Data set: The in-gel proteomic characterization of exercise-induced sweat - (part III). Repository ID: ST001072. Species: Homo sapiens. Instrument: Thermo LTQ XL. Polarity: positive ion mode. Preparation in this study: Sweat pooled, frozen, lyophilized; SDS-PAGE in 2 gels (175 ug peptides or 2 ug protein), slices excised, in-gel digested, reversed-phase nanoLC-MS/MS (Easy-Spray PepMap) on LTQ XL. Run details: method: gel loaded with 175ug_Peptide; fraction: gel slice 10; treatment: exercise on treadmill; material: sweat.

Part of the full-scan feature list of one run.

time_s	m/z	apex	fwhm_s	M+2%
2412	433.229	1.3e5	26	-
2412	601.319	1.0e5	26	-
2412	814.328	1.0e5	26	-
2412	830.397	9.9e4	26	-
2412	806.349	9.5e4	26	-
2412	415.219	9.5e4	26	-
2412	397.208	9.3e4	26	-
2412	742.398	9.0e4	26	-
2412	804.373	8.6e4	35	-
2412	813.320	8.2e4	26	-
2412	583.309	7.6e4	26	-
2412	820.338	7.3e4	26	-
2412	502.251	4.8e4	26	-
2412	369.214	4.3e4	36	-
2412	387.224	3.4e4	26	-
2412	858.292	2.8e4	26	-
2412	852.275	2.8e4	26	-
2412	425.203	2.8e4	26	-
2412	826.355	2.5e4	35	-
2438	1008.545	1.4e5	28	-
2438	1108.555	9.8e4	37	18
2438	1209.603	9.6e4	37	13
2438	1045.565	9.2e4	37	-
2438	932.481	8.2e4	37	-
2438	994.512	7.8e4	46	14
2438	1001.537	6.6e4	28	-
2438	758.416	6.3e4	37	-
2438	1201.691	5.7e4	37	-
2438	458.188	5.7e4	46	-
2438	823.447	5.5e4	37	-
2438	1065.588	5.4e4	28	-
2438	465.282	5.1e4	46	-
2438	937.490	4.5e4	37	-
2438	951.031	4.1e4	45	-
2438	836.997	3.6e4	73	-
2438	1187.676	3.6e4	37	-
2438	676.378	3.5e4	37	-
2438	845.448	3.2e4	46	-
2438	605.304	3.0e4	54	-
2438	1314.775	3.0e4	37	15
2438	437.287	2.9e4	46	-
2438	1109.255	2.8e4	37	-
2438	1191.594	2.5e4	28	29
2438	1058.079	2.3e4	28	-
2438	795.451	2.3e4	45	-
2438	1558.902	2.0e4	28	-
2438	590.326	1.9e4	28	-
2438	661.363	1.8e4	54	-
2438	1116.612	1.5e4	55	-
2438	1080.559	1.5e4	37	-
2438	1413.845	1.4e4	28	-
2438	831.941	1.3e4	45	-
2438	1165.576	1.3e4	37	-
2438	1322.687	1.2e4	28	-
2438	887.000	1.2e4	46	-
2438	944.524	1.2e4	46	-
2438	1109.921	1.1e4	28	-
2438	1091.529	1.1e4	109	-
2438	832.193	1.1e4	37	-
2438	1059.582	1.1e4	46	-
2438	447.272	1.1e4	28	-
2438	413.167	1.1e4	73	-
2438	768.343	1.0e4	45	-
2438	1192.574	1.0e4	158	-
2438	1544.888	1.0e4	28	-
2475	679.512	5.0e4	27	-
2493	788.404	2.0e4	27	-
2521	1109.538	2.4e4	74	17
2521	1210.583	2.0e4	38	-
2521	747.912	1.4e4	29	-
2530	995.045	1.7e4	38	-
2540	862.415	1.1e4	28	-
2632	774.425	1.6e4	28	-
2632	401.240	1.4e4	54	-
2641	1121.528	5.3e4	28	-
2660	1210.632	1.6e4	32	-
2665	999.610	9.5e4	32	16
2682	1127.583	1.6e4	116	-
2682	1126.832	1.5e4	38	-
2702	1116.182	1.6e5	85	-
2702	1115.781	8.0e4	75	-
2702	787.951	3.6e4	65	-
2702	1146.845	2.3e4	113	-
2702	383.266	1.8e4	48	-
2702	871.432	1.2e4	38	-
2702	1110.555	1.1e4	38	-
2711	1115.981	1.3e5	75	-
2711	1017.044	3.1e4	94	-
2711	1147.097	2.5e4	65	-
2739	1112.983	2.7e6	37	-
2739	1112.783	2.6e6	27	-
2739	1113.184	2.5e6	27	-
2739	1113.384	1.7e6	27	-
2739	878.437	1.6e6	65	12
2739	1112.583	1.5e6	27	-
2739	779.369	1.3e6	65	6
2739	779.953	7.3e5	37	-
2739	991.522	6.1e5	37	11
2739	1110.838	5.9e5	27	-
2739	1008.544	5.8e5	37	-
2739	1143.098	5.5e5	37	-
2739	1110.587	5.3e5	27	-
2739	1112.382	4.4e5	27	-
2739	1142.847	4.4e5	27	-
2739	1111.339	3.8e5	27	-
2739	1045.565	3.7e5	37	14
2739	551.257	3.7e5	65	-
2739	1143.599	3.6e5	37	-
2739	1201.691	3.5e5	37	23
2739	927.487	3.1e5	37	-
2739	664.342	2.9e5	65	-
2739	927.320	2.9e5	27	-
2739	932.480	2.7e5	37	13
2739	836.496	2.5e5	37	-
2739	927.821	2.5e5	27	-
2739	437.214	2.3e5	37	-
2739	758.416	2.1e5	65	-
2739	1109.779	2.1e5	27	-
2739	1096.583	2.1e5	37	-
2739	951.031	2.0e5	37	-
2739	1109.980	1.9e5	27	-
2739	1177.585	1.9e5	65	15
2739	1106.581	1.8e5	27	-
2739	714.433	1.8e5	37	-
2739	1142.597	1.7e5	27	-
2739	1314.776	1.6e5	65	25
2739	894.511	1.6e5	46	-
2739	1096.333	1.5e5	27	-
2739	1138.594	1.5e5	37	-
2739	1171.369	1.5e5	37	-
2739	1065.087	1.5e5	37	-
2739	1110.899	1.5e5	27	-
2739	409.220	1.5e5	37	-
2739	1036.062	1.4e5	56	-
2739	1110.181	1.4e5	27	-
2739	850.442	1.4e5	37	-
2739	590.326	1.4e5	37	-
2739	666.284	1.4e5	46	-
2739	1068.072	1.3e5	46	-
2739	1110.337	1.3e5	37	-
2739	1003.545	1.3e5	27	-
2739	845.448	1.3e5	56	-
2739	1010.048	1.2e5	56	-
2739	1390.726	1.2e5	56	-
2739	390.188	1.2e5	37	-
2739	1067.821	1.2e5	46	-
2739	1116.382	1.2e5	75	-
2739	1391.478	1.2e5	27	-
2739	1143.912	1.2e5	37	-
2739	710.839	1.2e5	27	-
2739	496.264	1.1e5	37	-
2739	928.155	1.1e5	46	-
2739	1171.118	1.1e5	46	-
2739	1097.084	1.0e5	46	-
2739	1116.583	9.9e4	75	-
2739	439.722	9.6e4	37	-
2739	458.188	9.4e4	37	-
2739	1036.311	9.1e4	56	-
2739	1427.859	8.8e4	75	23
2739	523.262	8.8e4	27	-
2739	657.891	8.7e4	46	-
2739	1220.617	8.7e4	27	-
2739	1296.640	8.7e4	37	-
2739	1110.380	8.6e4	94	-
2739	1220.952	8.4e4	27	-
2739	1291.629	8.3e4	75	-
2739	1107.378	7.9e4	37	-
2739	1558.900	7.8e4	37	-
2739	661.363	7.2e4	75	-
2739	430.157	7.2e4	27	-
2739	1110.230	7.1e4	37	-
2739	489.278	6.9e4	37	-
2739	480.220	6.9e4	46	-
2739	1420.672	6.6e4	37	-
2739	589.296	6.5e4	37	-
2739	1107.779	6.4e4	56	-
2739	1068.572	6.3e4	94	-
2739	639.419	6.2e4	37	-
2739	1010.546	6.2e4	56	-
2739	1258.163	5.9e4	27	-
2739	376.194	5.7e4	27	-
2739	972.983	5.5e4	46	-
2739	1106.977	5.4e4	46	-
2739	1181.607	5.2e4	46	-
2739	1201.145	5.2e4	56	-
2739	1116.782	5.1e4	75	-
2739	925.318	4.8e4	27	-
2739	958.501	4.7e4	27	-
2739	1201.876	4.7e4	56	-
2739	1166.862	4.7e4	46	-
2739	1063.566	4.7e4	37	-
2739	359.172	4.6e4	56	-
2739	765.353	4.6e4	84	-
2739	1124.386	4.6e4	56	-
2739	438.173	4.4e4	46	-
2739	1116.983	4.4e4	56	-
2739	1031.304	4.4e4	37	-
2739	1072.884	4.3e4	37	-
2739	877.526	4.3e4	46	-
2739	1107.176	4.3e4	65	-
